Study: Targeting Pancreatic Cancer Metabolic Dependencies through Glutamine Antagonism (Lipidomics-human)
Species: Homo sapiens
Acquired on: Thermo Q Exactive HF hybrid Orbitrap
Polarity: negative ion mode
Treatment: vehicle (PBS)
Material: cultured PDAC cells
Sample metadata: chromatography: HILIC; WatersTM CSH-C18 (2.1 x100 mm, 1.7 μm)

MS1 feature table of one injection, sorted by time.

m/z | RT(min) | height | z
114.9366 | 29.00 | 6.3e4 | -
77.7760 | 29.00 | 1.8e4 | -
94.9965 | 29.02 | 4.0e4 | -
93.0176 | 29.04 | 2.5e4 | -
77.7755 | 29.07 | 1.9e4 | -
121.4842 | 29.11 | 2.1e4 | -
121.5290 | 29.18 | 2.1e4 | -
121.4844 | 29.18 | 1.9e4 | -
90.9858 | 29.20 | 5.8e4 | -
95.0086 | 29.20 | 2.6e4 | -
91.0368 | 29.20 | 2.6e4 | -
168.9604 | 29.27 | 4.9e4 | -
90.9862 | 29.30 | 5.7e4 | -
94.9967 | 29.34 | 3.6e4 | -
93.0176 | 29.39 | 2.5e4 | -
114.9366 | 29.44 | 6.0e4 | -
121.4848 | 29.44 | 2.1e4 | -
77.7765 | 29.44 | 1.8e4 | -
125.8988 | 29.46 | 2.0e4 | -
121.5285 | 29.46 | 2.0e4 | -
77.7531 | 29.46 | 1.8e4 | -
118.9325 | 29.48 | 1.8e4 | -
114.9366 | 29.53 | 6.3e4 | -
94.9754 | 29.53 | 2.1e4 | -
168.9603 | 29.58 | 4.4e4 | -
121.4863 | 29.67 | 2.2e4 | -
121.5303 | 29.67 | 2.2e4 | -
90.9544 | 29.69 | 6.1e4 | -
93.0176 | 29.71 | 2.4e4 | -
77.7535 | 29.76 | 1.8e4 | -
94.9632 | 29.85 | 7.3e4 | -
121.5301 | 29.95 | 1.8e4 | -
